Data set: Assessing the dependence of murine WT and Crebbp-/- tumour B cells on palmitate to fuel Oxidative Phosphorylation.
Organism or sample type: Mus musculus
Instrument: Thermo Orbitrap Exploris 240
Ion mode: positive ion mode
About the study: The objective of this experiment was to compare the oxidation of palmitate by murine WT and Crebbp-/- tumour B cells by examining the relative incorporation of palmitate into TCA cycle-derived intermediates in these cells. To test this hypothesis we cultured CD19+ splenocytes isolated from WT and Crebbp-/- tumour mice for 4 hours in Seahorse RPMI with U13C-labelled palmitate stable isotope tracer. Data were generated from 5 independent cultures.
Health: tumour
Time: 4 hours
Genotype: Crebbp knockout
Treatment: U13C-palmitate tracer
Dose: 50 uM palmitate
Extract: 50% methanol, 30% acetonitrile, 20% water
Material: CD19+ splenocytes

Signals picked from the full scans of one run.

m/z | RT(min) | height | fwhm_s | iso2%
202.180 | 2.63 | 6.0e5 | 3 | -
174.055 | 2.63 | 4.8e5 | 3 | -
134.081 | 2.63 | 3.9e5 | 4 | -
126.091 | 2.63 | 3.7e5 | 3 | -
250.129 | 2.63 | 3.7e5 | 3 | -
232.118 | 2.63 | 3.5e5 | 6 | -
170.118 | 2.63 | 3.5e5 | 3 | -
161.092 | 2.63 | 3.4e5 | 3 | -
324.144 | 2.63 | 3.3e5 | 3 | -
316.285 | 2.63 | 3.2e5 | 3 | -
260.128 | 2.63 | 3.2e5 | 6 | -
332.243 | 2.63 | 2.9e5 | 3 | -
229.155 | 2.63 | 2.9e5 | 3 | -
242.118 | 2.63 | 2.9e5 | 3 | -
244.133 | 2.63 | 2.7e5 | 3 | -
157.097 | 2.63 | 2.7e5 | 3 | -
183.102 | 2.63 | 2.6e5 | 4 | -
309.181 | 2.63 | 2.6e5 | 3 | -
198.112 | 2.63 | 2.6e5 | 5 | -
172.097 | 2.63 | 2.4e5 | 5 | -
202.107 | 2.63 | 2.4e5 | 4 | -
188.128 | 2.63 | 2.4e5 | 5 | -
210.112 | 2.63 | 2.3e5 | 5 | -
261.121 | 2.63 | 2.3e5 | 4 | -
226.107 | 2.63 | 2.3e5 | 4 | -
288.217 | 2.63 | 2.3e5 | 3 | -
180.102 | 2.63 | 2.2e5 | 5 | -
120.066 | 2.63 | 2.2e5 | 3 | -
225.123 | 2.63 | 2.1e5 | 4 | -
242.139 | 2.63 | 2.1e5 | 3 | -
112.076 | 2.63 | 2.0e5 | 4 | -
224.128 | 2.63 | 2.0e5 | 3 | -
222.112 | 2.63 | 1.9e5 | 163 | -
214.107 | 2.63 | 1.7e5 | 3 | -
258.170 | 2.63 | 1.7e5 | 6 | -
340.357 | 2.63 | 1.7e5 | 6 | -
196.097 | 2.63 | 1.6e5 | 4 | -
246.134 | 2.63 | 1.6e5 | 5 | -
342.202 | 2.63 | 1.5e5 | 14 | -
295.165 | 2.63 | 1.5e5 | 5 | -
224.092 | 2.63 | 1.5e5 | 4 | -
422.185 | 2.63 | 1.5e5 | 6 | -
187.096 | 2.63 | 1.5e5 | 3 | -
125.071 | 2.63 | 1.5e5 | 4 | -
244.118 | 2.63 | 1.4e5 | 7 | -
286.201 | 2.63 | 1.4e5 | 17 | -
216.123 | 2.63 | 1.4e5 | 5 | -
215.093 | 2.63 | 1.3e5 | 7 | -
140.071 | 2.63 | 1.3e5 | 3 | -
218.102 | 2.63 | 1.3e5 | 3 | -
227.139 | 2.63 | 1.3e5 | 7 | -
169.086 | 2.63 | 1.2e5 | 4 | -
272.186 | 2.63 | 1.2e5 | 5 | -
142.086 | 2.63 | 1.2e5 | 12 | -
166.086 | 2.63 | 1.2e5 | 6 | -
331.186 | 2.63 | 1.1e5 | 14 | -
300.144 | 2.63 | 1.1e5 | 9 | -
268.154 | 2.63 | 1.0e5 | 9 | -
167.107 | 2.63 | 1.0e5 | 10 | -
186.112 | 2.63 | 9.2e4 | 8 | -
117.102 | 2.63 | 9.1e4 | 23 | -
200.128 | 2.63 | 8.8e4 | 10 | -
89.071 | 2.63 | 8.5e4 | 8 | -
180.066 | 2.63 | 8.1e4 | 4 | -
314.269 | 2.63 | 8.0e4 | 31 | -
300.253 | 2.63 | 7.6e4 | 20 | -
308.197 | 2.63 | 7.4e4 | 31 | -
199.096 | 2.63 | 7.4e4 | 8 | -
197.117 | 2.63 | 7.2e4 | 22 | -
273.144 | 2.63 | 7.0e4 | 8 | -
80.037 | 2.63 | 6.6e4 | 60 | -
304.212 | 2.64 | 9.0e5 | 4 | -
312.239 | 2.64 | 6.9e5 | 4 | -
509.185 | 2.64 | 5.7e5 | 5 | -
113.071 | 2.64 | 3.8e5 | 4 | -
315.301 | 2.64 | 3.5e5 | 7 | -
290.123 | 2.64 | 2.0e5 | 141 | -
302.196 | 2.64 | 1.7e5 | 5 | -
168.066 | 2.64 | 1.5e5 | 5 | -
252.109 | 2.64 | 1.1e5 | 4 | -
438.179 | 2.64 | 7.7e4 | 6 | -
149.023 | 2.64 | 5.3e4 | 116 | -
194.085 | 2.66 | 8.1e5 | 5 | -
505.222 | 2.66 | 1.4e5 | 6 | -
246.170 | 2.67 | 6.4e5 | 6 | -
261.160 | 2.67 | 9.9e4 | 10 | -
229.061 | 2.67 | 8.3e4 | 6 | -
198.124 | 2.67 | 6.7e4 | 11 | -
237.185 | 2.67 | 5.3e4 | 183 | -
280.121 | 2.69 | 3.1e5 | 10 | -
212.088 | 2.69 | 2.2e5 | 11 | -
213.185 | 2.69 | 6.1e4 | 175 | -
336.311 | 2.69 | 5.6e4 | 7 | -
150.113 | 2.71 | 1.2e5 | 7 | -
215.094 | 2.74 | 1.4e5 | 25 | -
212.084 | 2.74 | 5.6e4 | 6 | -
339.170 | 2.75 | 6.2e4 | 9 | -
323.175 | 2.77 | 6.2e4 | 27 | -
152.047 | 2.77 | 5.8e4 | 39 | -
212.088 | 2.78 | 2.5e5 | 24 | -
119.070 | 2.78 | 5.9e4 | 68 | -
225.185 | 2.80 | 6.0e4 | 46 | -
168.069 | 2.81 | 1.8e5 | 17 | -
182.190 | 2.81 | 6.0e4 | 63 | -
284.331 | 2.81 | 5.7e4 | 18 | -
212.101 | 2.83 | 3.1e5 | 17 | -
425.179 | 2.83 | 2.1e5 | 201 | -
164.092 | 2.83 | 6.6e4 | 8 | -
213.101 | 2.84 | 1.0e5 | 14 | -
194.085 | 2.86 | 8.3e5 | 8 | -
103.087 | 2.86 | 8.3e5 | 4 | -
98.071 | 2.86 | 4.7e5 | 4 | -
126.103 | 2.86 | 1.5e5 | 10 | -
212.033 | 2.86 | 7.5e4 | 53 | -
140.082 | 2.86 | 6.5e4 | 14 | -
113.090 | 2.88 | 1.1e5 | 30 | -
232.154 | 2.91 | 5.9e5 | 10 | 13
446.169 | 2.91 | 1.4e5 | 27 | -
245.113 | 2.91 | 1.2e5 | 9 | -
236.168 | 2.91 | 1.0e5 | 10 | -
256.059 | 2.91 | 7.2e4 | 38 | -
340.123 | 2.91 | 6.5e4 | 26 | -
445.667 | 2.91 | 6.0e4 | 21 | -
212.081 | 2.92 | 6.0e4 | 22 | -
103.087 | 2.94 | 8.4e5 | 4 | -
98.071 | 2.94 | 4.9e5 | 4 | -
212.089 | 2.94 | 2.9e5 | 25 | -
101.071 | 2.94 | 1.9e5 | 4 | -
182.072 | 2.94 | 1.0e5 | 9 | -
445.165 | 2.96 | 1.0e6 | 68 | -
186.124 | 2.96 | 3.4e5 | 67 | -
180.065 | 2.96 | 1.3e5 | 10 | -
235.080 | 2.97 | 2.5e5 | 68 | -
656.253 | 2.97 | 2.4e5 | 34 | -
339.621 | 2.97 | 2.0e5 | 61 | -
242.100 | 2.97 | 1.3e5 | 10 | -
406.203 | 2.97 | 6.0e4 | 55 | -
461.139 | 2.97 | 5.9e4 | 25 | -
212.108 | 2.99 | 5.9e4 | 18 | -
194.085 | 3.00 | 7.6e5 | 6 | -
150.113 | 3.00 | 1.9e5 | 13 | -
230.118 | 3.00 | 5.3e4 | 87 | -
550.709 | 3.02 | 8.4e4 | 26 | -
339.170 | 3.03 | 6.5e4 | 7 | -
179.126 | 3.03 | 5.8e4 | 48 | -
212.137 | 3.05 | 5.5e4 | 108 | -
157.170 | 3.08 | 8.5e4 | 48 | -
479.192 | 3.11 | 4.9e5 | 10 | -
467.147 | 3.11 | 5.1e4 | 48 | -
166.975 | 3.13 | 5.8e4 | 34 | -
276.181 | 3.16 | 7.7e5 | 12 | -
282.201 | 3.16 | 6.6e5 | 12 | -
215.094 | 3.16 | 1.5e5 | 17 | -
162.076 | 3.16 | 7.9e4 | 13 | -
212.089 | 3.17 | 2.4e5 | 17 | -
222.116 | 3.17 | 6.5e4 | 8 | -
117.023 | 3.19 | 3.7e5 | 7 | -
103.087 | 3.21 | 8.8e5 | 3 | -
98.071 | 3.21 | 6.9e5 | 3 | -
101.071 | 3.21 | 2.4e5 | 3 | -
97.076 | 3.21 | 8.1e4 | 7 | -
124.087 | 3.22 | 2.7e5 | 5 | -
112.062 | 3.22 | 2.5e5 | 8 | -
122.071 | 3.22 | 1.4e5 | 4 | -
645.127 | 3.24 | 5.8e4 | 66 | -
452.395 | 3.25 | 5.1e4 | 151 | -
136.062 | 3.32 | 1.7e5 | 13 | -
101.071 | 3.33 | 2.3e5 | 7 | -
87.055 | 3.33 | 7.0e4 | 7 | -
198.124 | 3.33 | 5.5e4 | 33 | -
116.062 | 3.35 | 5.2e4 | 18 | -
210.134 | 3.36 | 4.3e5 | 12 | -
134.072 | 3.36 | 6.2e4 | 14 | -
98.071 | 3.38 | 1.1e6 | 4 | -
103.087 | 3.38 | 1.0e6 | 4 | -
124.087 | 3.38 | 5.1e5 | 7 | -
115.087 | 3.38 | 1.5e5 | 8 | -
126.103 | 3.38 | 1.5e5 | 4 | -
194.118 | 3.39 | 8.8e5 | 52 | -
194.085 | 3.39 | 7.6e5 | 17 | -
132.066 | 3.39 | 6.9e4 | 14 | -
258.058 | 3.44 | 2.3e5 | 11 | -
253.103 | 3.46 | 2.7e5 | 12 | -
200.055 | 3.46 | 1.4e5 | 11 | -
114.055 | 3.46 | 7.7e4 | 24 | -
325.154 | 3.46 | 7.4e4 | 10 | -
114.066 | 3.47 | 3.7e5 | 9 | -
218.066 | 3.47 | 2.2e5 | 12 | -
85.051 | 3.49 | 3.1e5 | 7 | -
221.149 | 3.50 | 1.2e5 | 13 | -
219.142 | 3.52 | 1.1e6 | 12 | -
220.145 | 3.52 | 4.4e5 | 14 | -
146.118 | 3.52 | 2.0e5 | 13 | -
166.072 | 3.52 | 8.6e4 | 10 | -
105.074 | 3.55 | 1.8e5 | 116 | -
194.085 | 3.61 | 1.0e6 | 6 | -
194.118 | 3.61 | 9.8e5 | 39 | -
627.116 | 3.61 | 8.0e4 | 69 | -
241.155 | 3.63 | 3.3e5 | 267 | -
241.216 | 3.63 | 7.6e4 | 204 | -
